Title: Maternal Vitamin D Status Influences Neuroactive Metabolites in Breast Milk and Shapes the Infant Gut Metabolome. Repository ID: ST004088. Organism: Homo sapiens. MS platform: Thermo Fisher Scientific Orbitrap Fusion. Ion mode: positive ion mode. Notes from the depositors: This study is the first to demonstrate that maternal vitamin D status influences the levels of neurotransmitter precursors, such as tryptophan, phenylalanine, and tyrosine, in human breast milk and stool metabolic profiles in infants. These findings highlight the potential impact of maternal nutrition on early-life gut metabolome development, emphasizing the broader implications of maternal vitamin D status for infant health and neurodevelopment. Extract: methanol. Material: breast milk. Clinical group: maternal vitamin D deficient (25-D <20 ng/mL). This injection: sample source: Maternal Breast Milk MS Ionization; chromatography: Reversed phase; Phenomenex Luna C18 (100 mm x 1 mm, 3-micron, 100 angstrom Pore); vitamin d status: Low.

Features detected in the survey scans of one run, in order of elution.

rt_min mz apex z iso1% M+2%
35.21 123.079 1.2e4 - - -
35.23 371.368 1.7e4 - - -
35.23 344.228 1.6e4 - - -
35.24 390.283 1.6e4 - - -
35.26 132.004 1.7e4 - - -
35.27 147.065 1.1e5 - - -
35.30 150.014 2.6e4 - - -
35.30 110.522 2.0e4 - - -
35.30 283.175 1.4e4 - - -
35.31 372.303 1.7e4 - - -
35.32 183.988 1.4e4 - - -
35.33 188.958 5.6e4 - - -
35.33 372.332 2.0e4 - - -
35.33 369.319 1.3e4 - - -
35.35 147.065 1.1e5 - - -
35.35 112.520 2.6e4 - - -
35.36 371.294 3.6e4 - - -
35.37 371.329 1.1e5 - - -
35.37 148.019 3.4e4 - - -
35.37 110.522 2.3e4 - - -
35.39 371.262 2.3e4 - - -
35.40 112.520 2.5e4 - - -
35.42 145.035 1.7e4 - - -
35.43 371.329 1.0e5 - - -
35.43 282.910 3.6e4 - - -
35.44 372.303 1.8e4 - - -
35.45 306.892 2.0e4 - - -
35.46 112.520 1.9e4 - - -
35.48 371.294 3.0e4 - - -
35.48 110.522 2.7e4 - - -
35.48 136.463 1.3e4 - - -
35.49 371.288 2.5e4 - - -
35.50 130.008 5.5e4 - - -
35.52 241.884 2.2e4 - - -
35.54 149.956 1.2e5 - - -
35.54 100.014 2.0e4 - - -
35.55 109.022 1.9e4 - - -
35.55 200.996 1.4e4 - - -
35.56 371.264 2.3e4 - - -
35.57 371.298 7.2e4 1 25 -
35.57 170.469 1.6e4 - - -
35.58 110.522 2.4e4 - - -
35.58 134.477 1.2e4 - - -
35.59 112.520 2.0e4 - - -
35.59 186.951 1.6e4 - - -
35.59 158.957 1.3e4 - - -
35.59 371.358 1.2e4 - - -
35.61 371.364 2.0e4 - - -
35.62 155.987 1.5e4 - - -
35.63 153.011 3.8e4 - - -
35.63 111.968 9.5e4 - - -
35.63 110.522 2.9e4 - - -
35.64 147.971 4.6e4 - - -
35.64 258.886 3.3e4 - - -
35.64 158.965 1.2e4 - - -
35.65 155.994 6.6e4 - - -
35.66 371.329 1.1e5 - - -
35.66 138.995 8.2e4 - - -
35.66 158.965 1.9e4 - - -
35.66 154.994 1.2e4 - - -
35.66 159.969 8.7e4 - - -
35.67 152.995 8.5e4 - - -
35.67 148.958 1.8e4 - - -
35.68 254.649 1.7e4 - - -
35.69 110.522 2.6e4 - - -
35.69 299.913 1.8e4 - - -
35.71 500.956 9.6e4 - - -
35.71 167.982 5.9e4 - - -
35.71 180.990 3.1e4 - - -
35.71 303.058 2.2e4 - - -
35.71 355.139 1.7e4 - - -
35.73 545.954 4.1e4 - - -
35.73 517.959 3.6e4 - - -
35.73 371.297 3.2e4 - - -
35.74 186.963 1.2e4 - - -
35.74 254.148 5.8e4 - - -
35.74 110.522 2.5e4 - - -
35.76 122.964 3.3e4 - - -
35.76 139.963 2.2e4 - - -
35.76 186.951 2.0e4 - - -
35.76 371.351 1.8e4 - - -
35.77 371.301 8.4e4 1 25 -
35.77 158.957 2.0e4 - - -
35.78 242.011 3.7e4 - - -
35.78 198.085 1.6e4 - - -
35.78 622.862 1.2e4 - - -
35.78 201.992 1.2e4 - - -
35.79 303.884 9.3e4 - - -
35.79 541.982 4.8e4 - - -
35.79 488.242 3.7e4 1 29 -
35.79 186.951 1.8e4 - - -
35.79 200.991 1.7e4 - - -
35.79 501.959 1.5e4 - - -
35.80 110.522 2.2e4 - - -
35.80 371.227 2.0e4 - - -
35.80 354.136 7.1e4 - - -
35.80 371.288 2.3e4 - - -
35.80 160.966 1.8e4 - - -
35.81 371.400 1.3e4 - - -
35.81 225.987 1.2e4 - - -
